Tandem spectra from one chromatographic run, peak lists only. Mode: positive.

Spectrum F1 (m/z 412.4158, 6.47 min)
msms <- data.frame(peak_mz = c(59.0536, 59.0620, 282.3185, 310.3461, 324.3234, 324.3388, 326.3513, 336.3660, 341.3391, 346.2184, 352.4031, 354.3765, 394.4081, 395.3703, 395.3954, 412.4200),
  RelativeIntensity = c(199, 146, 116, 487, 792, 156, 406, 444, 511, 129, 195, 651, 1407, 69, 894, 10000))

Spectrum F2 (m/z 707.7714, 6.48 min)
msms <- data.frame(peak_mz = c(184.0731, 185.0775, 340.3950, 566.5295, 707.7647),
  RelativeIntensity = c(4480, 1088, 10000, 286, 2451))

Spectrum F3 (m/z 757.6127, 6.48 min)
msms <- data.frame(peak_mz = c(86.0994, 124.9973, 184.0736, 185.0777, 334.3143, 390.2441, 571.5218, 574.4984, 577.5489, 602.5190, 603.5250, 616.5464, 697.4664, 698.4524, 698.4868, 698.5218, 731.5963, 731.6149, 739.6010, 757.6165),
  RelativeIntensity = c(64, 233, 2561, 189, 190, 183, 111, 111, 167, 284, 824, 57, 244, 489, 275, 306, 375, 424, 94, 10000))

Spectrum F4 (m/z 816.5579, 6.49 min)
msms <- data.frame(peak_mz = c(184.0734, 631.5647, 675.5338, 758.5665, 816.5674),
  RelativeIntensity = c(539, 5444, 6094, 364, 10000))

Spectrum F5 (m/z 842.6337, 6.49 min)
msms <- data.frame(peak_mz = c(184.0741, 657.5759, 701.5497, 784.5836),
  RelativeIntensity = c(1107, 1213, 379, 10000))

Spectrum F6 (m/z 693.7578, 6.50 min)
msms <- data.frame(peak_mz = c(184.0730, 185.0771, 240.2380, 340.3956, 393.2468, 496.4751, 578.5218, 676.5019, 693.7662),
  RelativeIntensity = c(4484, 619, 222, 4676, 203, 233, 10000, 640, 691))

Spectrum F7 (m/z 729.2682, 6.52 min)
msms <- data.frame(peak_mz = c(184.0740, 253.2652, 263.2370, 264.2651, 265.2676, 265.2780, 266.2812, 313.2790, 339.3038, 340.2872, 390.2841, 463.3152, 530.5320, 547.5358, 548.5417, 549.4973, 549.5236, 549.5428, 549.5571, 566.5214, 566.5503, 566.5772, 567.5139, 567.5572, 603.5374),
  RelativeIntensity = c(2708, 819, 209, 1744, 629, 419, 420, 228, 948, 1979, 763, 1108, 297, 301, 10000, 805, 2415, 1710, 1006, 817, 7560, 613, 1227, 9714, 1687))

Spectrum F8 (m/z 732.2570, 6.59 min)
msms <- data.frame(peak_mz = c(125.0001, 184.0733, 185.0764),
  RelativeIntensity = c(266, 10000, 951))

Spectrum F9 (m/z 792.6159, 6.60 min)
msms <- data.frame(peak_mz = c(184.0735, 365.3051, 526.3295, 605.5485, 606.5500, 607.5556, 651.5331, 734.5679),
  RelativeIntensity = c(7298, 383, 264, 1350, 2036, 9506, 7303, 10000))

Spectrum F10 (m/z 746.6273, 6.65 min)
msms <- data.frame(peak_mz = c(184.0732, 185.0757, 186.0780, 264.2705, 265.2724, 311.2580, 313.2739, 339.2892, 547.5320, 548.5289, 549.4858, 564.5406, 565.5427, 566.5431, 567.4997, 605.5458, 728.5928, 744.1871),
  RelativeIntensity = c(8957, 1359, 440, 467, 424, 4370, 7376, 496, 679, 1477, 10000, 332, 600, 1908, 3483, 570, 6144, 434))

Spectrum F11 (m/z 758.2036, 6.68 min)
msms <- data.frame(peak_mz = c(125.0013, 184.0723, 185.0795, 696.5189, 733.5830, 734.5964, 740.6359, 755.6112, 756.5287),
  RelativeIntensity = c(366, 10000, 642, 367, 209, 314, 336, 318, 297))

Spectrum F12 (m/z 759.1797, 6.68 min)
msms <- data.frame(peak_mz = c(124.9956, 184.0729, 185.0764, 186.0757, 605.5602, 617.5393, 734.5569, 735.5445, 756.5400, 756.5598, 756.5739, 757.5562),
  RelativeIntensity = c(233, 10000, 2004, 265, 546, 276, 902, 376, 381, 343, 458, 611))

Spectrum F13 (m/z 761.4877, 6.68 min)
msms <- data.frame(peak_mz = c(86.0978, 125.0000, 166.0626, 184.0724, 184.8565, 184.9608, 185.0748, 496.3368, 497.3412, 505.3484, 578.5193, 759.1559),
  RelativeIntensity = c(479, 1047, 217, 10000, 509, 563, 3696, 405, 444, 234, 341, 2058))

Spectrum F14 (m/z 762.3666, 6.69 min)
msms <- data.frame(peak_mz = c(86.0975, 125.0000, 184.0728, 185.0758, 186.0774, 760.1531),
  RelativeIntensity = c(239, 593, 10000, 4390, 1901, 656))

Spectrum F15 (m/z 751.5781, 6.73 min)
msms <- data.frame(peak_mz = c(119.0860, 133.1012, 203.1789, 204.1825, 269.2262, 270.2295, 292.3003, 293.3029, 305.2832, 306.2878, 361.2739, 362.2776, 364.2607, 365.2640, 387.2893, 388.2922, 390.2768, 391.2805, 464.3117, 465.3170, 484.2796, 485.2853, 609.5237, 610.5268, 733.5339, 749.1442),
  RelativeIntensity = c(218, 229, 568, 281, 389, 327, 440, 368, 214, 221, 9191, 10000, 820, 577, 1666, 2046, 6940, 6306, 282, 317, 938, 1244, 670, 8506, 1170, 365))

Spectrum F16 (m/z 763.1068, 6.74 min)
msms <- data.frame(peak_mz = c(124.9996, 184.0730, 185.0759, 186.0773, 760.1570),
  RelativeIntensity = c(393, 10000, 2967, 1330, 237))

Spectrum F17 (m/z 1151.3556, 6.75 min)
msms <- data.frame(peak_mz = c(184.0716, 504.3591, 599.4966, 723.5014, 760.5791, 761.5903, 761.6219, 762.6077, 782.5602, 782.6096),
  RelativeIntensity = c(1083, 263, 897, 237, 10000, 222, 404, 243, 8584, 1229))

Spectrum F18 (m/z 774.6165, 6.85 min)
msms <- data.frame(peak_mz = c(184.0731, 338.3041, 339.2890, 383.2574, 385.2737, 390.2791, 392.2920, 436.2848, 506.2856, 589.5637, 612.5919, 631.5622, 633.5159, 756.5415),
  RelativeIntensity = c(10000, 1757, 8671, 1185, 3211, 1860, 720, 763, 478, 836, 399, 773, 790, 392))

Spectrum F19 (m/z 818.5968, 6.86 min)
msms <- data.frame(peak_mz = c(184.0729, 633.5773, 677.5481, 760.5846),
  RelativeIntensity = c(1348, 1398, 8012, 10000))

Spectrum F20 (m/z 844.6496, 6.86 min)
msms <- data.frame(peak_mz = c(184.0725, 659.5914, 703.5588, 786.5992),
  RelativeIntensity = c(1161, 241, 2103, 10000))

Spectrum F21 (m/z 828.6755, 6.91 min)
msms <- data.frame(peak_mz = c(184.0701, 225.1037, 262.2544, 603.5313, 604.5403, 629.5511, 630.5847, 630.6145, 631.6246, 646.6146, 648.6273, 666.6382, 687.5453, 687.5913, 727.5494, 770.5759, 770.5914, 770.6486, 810.6776, 811.6591),
  RelativeIntensity = c(481, 235, 234, 2366, 10000, 242, 242, 212, 455, 245, 3155, 4374, 253, 1635, 943, 268, 335, 603, 2319, 344))

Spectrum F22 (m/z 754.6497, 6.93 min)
msms <- data.frame(peak_mz = c(250.2537, 262.2535, 280.2653, 556.5414, 558.5624, 574.5544, 592.5644, 736.6074),
  RelativeIntensity = c(215, 2844, 308, 1442, 250, 4602, 718, 10000))

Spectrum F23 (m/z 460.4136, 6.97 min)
msms <- data.frame(peak_mz = c(57.0738, 282.3154, 460.4091),
  RelativeIntensity = c(300, 10000, 8188))

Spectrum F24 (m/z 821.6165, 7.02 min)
msms <- data.frame(peak_mz = c(184.0726, 185.0760, 634.5854, 635.5903, 636.5916, 679.5651, 680.5602, 762.5771, 763.5830, 763.6222, 774.5991, 818.9708, 821.6179),
  RelativeIntensity = c(1025, 127, 220, 248, 823, 220, 2388, 53, 90, 60, 107, 55, 10000))

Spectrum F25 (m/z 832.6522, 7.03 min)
msms <- data.frame(peak_mz = c(184.0731, 774.5991),
  RelativeIntensity = c(1394, 10000))

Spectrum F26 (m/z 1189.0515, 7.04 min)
msms <- data.frame(peak_mz = c(289.1530, 402.2307, 588.3301, 614.3307, 831.0259, 902.4664, 915.4907, 937.1097, 937.6074, 993.6466, 994.1586, 1050.1555, 1050.1997, 1087.3354, 1087.6741, 1120.3595, 1120.6943, 1123.7311, 1124.2278, 1139.3760, 1139.7059, 1173.2653, 1177.7076, 1178.0406, 1183.3821, 1183.7178, 1184.0599, 1189.0667),
  RelativeIntensity = c(718, 338, 305, 381, 337, 318, 269, 818, 282, 668, 350, 365, 556, 597, 640, 3459, 2874, 624, 327, 510, 352, 1109, 833, 522, 10000, 9204, 432, 1058))

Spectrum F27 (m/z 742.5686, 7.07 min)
msms <- data.frame(peak_mz = c(250.2500, 264.2669, 278.2824, 282.2752, 544.5423, 546.5588, 562.5548, 580.5653, 601.5229, 683.4990, 724.6053),
  RelativeIntensity = c(273, 2361, 221, 257, 1046, 222, 3853, 459, 210, 457, 10000))

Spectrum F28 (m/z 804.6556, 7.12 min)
msms <- data.frame(peak_mz = c(184.0744, 619.5681, 703.5511, 746.6019, 804.6556),
  RelativeIntensity = c(1165, 240, 303, 10000, 2534))

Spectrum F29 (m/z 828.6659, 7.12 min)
msms <- data.frame(peak_mz = c(184.0723, 264.2690, 618.6229, 630.6192, 632.6396, 648.6275, 666.6077, 666.6387, 770.6046, 771.6025, 810.6802, 828.6685),
  RelativeIntensity = c(1322, 1135, 495, 3098, 247, 3320, 230, 666, 10000, 298, 8008, 9409))

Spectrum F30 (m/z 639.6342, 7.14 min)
msms <- data.frame(peak_mz = c(88.1127, 264.2646, 264.2719, 283.2654, 284.2702, 311.2896, 312.2815, 534.5204, 552.5316, 622.4137, 622.4471, 639.6333),
  RelativeIntensity = c(2250, 717, 245, 254, 296, 1063, 177, 2406, 1383, 940, 125, 10000))

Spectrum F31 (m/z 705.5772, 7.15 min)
msms <- data.frame(peak_mz = c(267.2911, 281.2736, 312.2606, 313.2747, 314.2766, 315.2790, 316.2802, 339.2887, 340.2934, 341.2951, 342.2986, 364.2596, 365.2645, 366.2657, 367.2731, 390.2737, 391.2795, 392.2821, 393.2877, 465.3036, 562.5264, 563.5349, 564.5406, 687.5355, 703.3033),
  RelativeIntensity = c(242, 220, 351, 799, 1536, 1183, 538, 1333, 3653, 3361, 1683, 822, 1662, 1488, 578, 383, 875, 967, 457, 217, 826, 1349, 10000, 328, 206))

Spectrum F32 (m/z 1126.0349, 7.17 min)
msms <- data.frame(peak_mz = c(339.2878, 364.2618, 390.2875, 561.5272, 574.5148, 702.5361, 729.5552, 1126.0356),
  RelativeIntensity = c(538, 367, 204, 484, 10000, 3613, 250, 7905))

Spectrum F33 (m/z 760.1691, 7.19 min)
msms <- data.frame(peak_mz = c(125.0007, 184.0737, 185.0768, 741.6283),
  RelativeIntensity = c(310, 10000, 347, 248))

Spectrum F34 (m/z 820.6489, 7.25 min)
msms <- data.frame(peak_mz = c(184.0736, 633.5750, 635.5803, 679.5626, 762.5986, 788.6162),
  RelativeIntensity = c(1914, 221, 1342, 4560, 10000, 538))

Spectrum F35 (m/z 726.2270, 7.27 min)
msms <- data.frame(peak_mz = c(335.2532, 339.2903, 388.2549, 388.2786, 462.2958, 579.5181, 585.5387, 683.5118),
  RelativeIntensity = c(1154, 10000, 828, 1242, 452, 1011, 6611, 3846))

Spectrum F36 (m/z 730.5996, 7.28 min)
msms <- data.frame(peak_mz = c(292.3006, 293.3043, 306.2867, 338.2783, 339.2895, 340.2935, 341.2966, 390.2771, 391.2809, 392.2838, 462.2972, 463.3000, 464.3042, 587.5410, 588.5406, 589.5502, 712.5533, 728.2262),
  RelativeIntensity = c(210, 285, 217, 292, 6018, 9126, 5552, 3103, 4981, 3087, 268, 738, 630, 517, 989, 10000, 750, 290))

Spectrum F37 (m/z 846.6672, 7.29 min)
msms <- data.frame(peak_mz = c(184.0736, 661.6021, 788.6136, 846.6591),
  RelativeIntensity = c(1010, 317, 10000, 2732))

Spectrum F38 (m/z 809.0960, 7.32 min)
msms <- data.frame(peak_mz = c(184.0747, 263.2531, 264.2681, 265.2692, 266.2776, 284.3024, 558.5558, 576.5677, 598.5839, 615.5929, 616.5879, 625.5546, 626.5822, 627.5775, 627.6150, 628.5972, 629.6019, 630.6044, 630.6220, 633.5682, 646.6063, 647.6433, 667.5826, 668.5477, 668.5828, 750.5640, 790.6450, 809.1011),
  RelativeIntensity = c(1224, 383, 3756, 2061, 1362, 341, 399, 1276, 330, 418, 440, 759, 1182, 2050, 592, 10000, 1058, 593, 1080, 340, 3710, 1181, 349, 458, 414, 462, 1044, 2063))

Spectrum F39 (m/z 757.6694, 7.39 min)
msms <- data.frame(peak_mz = c(264.2681, 265.2711, 547.5625, 558.5593, 559.5601, 576.5667, 577.5732, 595.5786, 739.6246),
  RelativeIntensity = c(1744, 1311, 203, 219, 1271, 797, 3906, 613, 10000))

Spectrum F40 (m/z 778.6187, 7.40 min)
msms <- data.frame(peak_mz = c(184.0748, 294.3138, 307.2991, 361.2745, 387.2879, 389.3039, 390.2738, 392.2900, 415.3230, 418.3081, 510.2947, 614.5906, 637.5480, 760.5322, 760.5687, 776.0845),
  RelativeIntensity = c(261, 296, 425, 970, 10000, 3007, 1287, 4616, 381, 890, 716, 382, 6261, 267, 373, 379))

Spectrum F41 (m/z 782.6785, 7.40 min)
msms <- data.frame(peak_mz = c(264.2680, 282.2790, 572.5750, 584.5734, 586.5880, 602.5849, 620.5929, 641.5710, 764.6367),
  RelativeIntensity = c(2228, 247, 216, 1357, 213, 4512, 777, 319, 10000))

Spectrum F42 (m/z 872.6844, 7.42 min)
msms <- data.frame(peak_mz = c(687.6250, 814.6285),
  RelativeIntensity = c(10000, 1003))

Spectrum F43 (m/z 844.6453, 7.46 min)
msms <- data.frame(peak_mz = c(659.5957, 665.6291, 786.6028, 827.6746),
  RelativeIntensity = c(10000, 268, 392, 236))

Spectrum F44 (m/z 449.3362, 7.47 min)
msms <- data.frame(peak_mz = c(59.0635, 449.3366),
  RelativeIntensity = c(6855, 10000))

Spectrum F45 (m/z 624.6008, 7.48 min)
msms <- data.frame(peak_mz = c(59.0639, 250.2540, 252.2617, 252.2726, 264.2706, 353.2731, 379.2879, 519.4325, 566.5605, 575.5126, 576.5605, 576.5797, 588.5428, 588.5713, 588.5839, 606.5768, 607.5449, 624.6037),
  RelativeIntensity = c(1063, 645, 121, 182, 2251, 359, 199, 174, 364, 244, 122, 459, 278, 574, 353, 4871, 126, 10000))

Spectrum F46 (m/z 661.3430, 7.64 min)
msms <- data.frame(peak_mz = c(121.1019, 133.0986, 144.0884, 147.1105, 157.0958, 185.1336, 203.1790, 204.1790, 228.1990, 259.2073, 269.2333, 270.2270, 287.2360, 288.2391, 339.2873, 340.2906, 361.2712, 362.2766, 626.5227, 644.4816, 644.5372),
  RelativeIntensity = c(492, 387, 358, 271, 280, 203, 1805, 958, 450, 240, 611, 1347, 2155, 1933, 10000, 8854, 1204, 1984, 6234, 756, 6064))

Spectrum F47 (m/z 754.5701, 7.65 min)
msms <- data.frame(peak_mz = c(205.1987, 271.2406, 289.2541, 294.3141, 307.2958, 339.2906, 363.2881, 392.2918, 466.3229, 486.2749, 486.2932, 486.3136, 591.5610, 613.5540, 710.5288, 711.5120, 736.5345, 736.5756, 754.5666),
  RelativeIntensity = c(74, 130, 62, 131, 160, 78, 2086, 1677, 103, 58, 126, 70, 55, 853, 121, 500, 163, 123, 10000))

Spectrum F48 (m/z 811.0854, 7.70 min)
msms <- data.frame(peak_mz = c(184.0728, 252.2684, 264.2677, 265.2728, 266.2802, 282.2814, 284.2937, 612.6164, 618.5999, 627.5942, 628.6009, 629.6017, 630.6132, 631.6220, 632.6263, 647.6080, 648.6279, 649.6307, 751.5757, 792.6577),
  RelativeIntensity = c(467, 217, 1301, 1308, 574, 297, 356, 232, 466, 475, 542, 1015, 9483, 884, 665, 212, 10000, 948, 804, 228))

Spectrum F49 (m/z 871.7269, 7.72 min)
msms <- data.frame(peak_mz = c(184.0730, 813.6812, 871.7347),
  RelativeIntensity = c(1404, 10000, 1671))

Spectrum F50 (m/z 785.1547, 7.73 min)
msms <- data.frame(peak_mz = c(184.0753, 252.2700, 253.2743, 254.2753, 264.2693, 265.2720, 266.2747, 282.2790, 283.2841, 357.3586, 591.6012, 592.5931, 593.5944, 602.5875, 603.5872, 604.5945, 605.6010, 606.6129, 607.6135, 620.5990, 621.5959, 622.6064, 623.6166, 643.5835, 643.6146, 782.1542),
  RelativeIntensity = c(258, 555, 581, 247, 3989, 4689, 1464, 453, 361, 322, 280, 882, 280, 1129, 3053, 10000, 2166, 1513, 202, 281, 568, 5134, 1557, 611, 297, 210))

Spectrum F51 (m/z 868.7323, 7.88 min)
msms <- data.frame(peak_mz = c(59.0635, 184.0733, 264.2690, 612.6082, 630.6172, 648.6262, 792.6687, 810.6776, 868.7306),
  RelativeIntensity = c(250, 125, 279, 253, 1144, 183, 2668, 783, 10000))

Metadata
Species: Mus musculus
Run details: strain: C57BL/6; material: dorsal root ganglia; treatment: control diet; time: 16 weeks of age
Data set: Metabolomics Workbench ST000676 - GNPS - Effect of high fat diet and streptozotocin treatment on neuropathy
